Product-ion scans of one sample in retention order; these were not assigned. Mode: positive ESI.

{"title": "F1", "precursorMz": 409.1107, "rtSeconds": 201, "masses": [409.1107,233.0783,184.0730,275.0925], "heights": [10000,2122,1991,402]}

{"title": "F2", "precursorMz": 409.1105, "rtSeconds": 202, "masses": [409.1091,184.0727,233.0786,275.0861], "heights": [10000,3130,1580,494]}

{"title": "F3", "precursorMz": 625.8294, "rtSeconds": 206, "masses": [623.0326,622.0269,624.0350,540.0060,541.0130,559.0210,477.9931,558.0147,393.9733,331.9591,455.9787,478.9944,413.9811,542.0071,456.9919], "heights": [10000,4026,1788,815,721,436,343,312,275,250,248,248,219,209,207]}

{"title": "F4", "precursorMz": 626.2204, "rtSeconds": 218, "masses": [623.0322,624.0347,541.0085,622.0255,559.0194,478.9954,540.0091,542.0159,145.0489,476.9914], "heights": [10000,2871,1156,654,489,477,477,313,298,235]}

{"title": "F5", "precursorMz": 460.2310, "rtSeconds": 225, "masses": [184.0732,256.0934,312.1243,104.1069,426.2240,299.1151,222.0894,238.0835,125.0011,185.0797,130.0591,394.1995,136.0726,354.1694,313.1319,326.1400,226.0861], "heights": [10000,2734,2417,1957,1855,1155,1054,659,552,534,516,516,474,461,433,419,373]}

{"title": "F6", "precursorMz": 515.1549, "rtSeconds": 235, "masses": [109.0281,272.1039,127.0386,273.1086,243.0508,258.0879,137.0585,241.0859,110.0320,151.0378,325.1080,380.1252,194.0574,177.0551,81.0337,97.0283,99.0439,297.1121,149.0578,265.0854,293.0812,145.0482,353.1029,285.1117,213.0888,274.1150,381.1297,515.1508], "heights": [10000,4514,1763,1533,1475,1014,798,773,635,624,611,603,578,535,503,485,472,396,364,347,345,345,345,339,332,307,305,273]}

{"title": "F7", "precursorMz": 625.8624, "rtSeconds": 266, "masses": [623.0329,622.0288,624.0356,540.0082,541.0090,559.0200,477.9914,558.0180,393.9677,475.9938], "heights": [10000,3821,1549,919,846,392,331,301,298,268]}

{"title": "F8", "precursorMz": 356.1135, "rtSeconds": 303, "masses": [203.0715,188.0453,171.0391,160.0521,173.0578,143.0474,204.0768,175.0703,205.0754,161.0536,147.0760], "heights": [10000,1333,1326,1285,1265,1121,889,848,759,595,519]}

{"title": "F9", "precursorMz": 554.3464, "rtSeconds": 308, "masses": [184.0737,554.3430,104.1081,534.3178,552.3289,185.0745,124.9982,551.3262,105.1105,177.0546,371.1965,536.3265,537.3389,535.3204], "heights": [10000,2622,2161,1515,1451,1083,876,622,587,507,467,461,449,438]}

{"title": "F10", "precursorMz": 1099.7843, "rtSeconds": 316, "masses": [490.2686,337.1517,491.2719,593.2725,183.1472,313.1885,664.3037,354.1754,482.2343,211.1453,465.2137,268.1632,257.1248,437.2143,325.1869,368.1544,181.0989,594.2652,200.1003,1007.4878,665.2991,338.1522,166.0857,240.1017,101.0726,793.3695,576.2397,589.3288], "heights": [10000,2622,2546,2286,1705,1528,1327,1289,1257,1181,1156,1080,1074,954,878,828,739,714,657,619,606,600,594,587,569,569,562,537]}

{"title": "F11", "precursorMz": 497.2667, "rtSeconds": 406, "masses": [457.2345,473.1987,337.2732,458.2379,195.0049,474.2007,184.0720,120.9673,439.2224,338.2792,455.1860,377.2659,337.2026,228.9785,176.9911,154.9417,136.9322,172.9527,456.1855,475.2053,210.9710,417.1811,440.2219,491.2105,308.9435,359.2570], "heights": [10000,5337,3250,1780,1581,1388,1162,956,885,781,742,722,705,550,430,362,306,302,287,284,270,250,250,221,214,209]}

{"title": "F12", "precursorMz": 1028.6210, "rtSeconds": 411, "masses": [520.3400,521.3433,184.0730,104.1071,522.3468,502.3297], "heights": [10000,2695,1434,587,475,356]}

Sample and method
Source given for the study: food metagenome
MS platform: maXis
Study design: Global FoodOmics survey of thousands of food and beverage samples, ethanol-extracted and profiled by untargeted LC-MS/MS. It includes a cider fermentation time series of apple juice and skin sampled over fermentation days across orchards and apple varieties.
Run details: extract: ethanol-water; material: food; method: C18 reverse phase, positive ESI, maXis Impact HD
Dataset: GFOP - Food - Plate1-26;28
Repository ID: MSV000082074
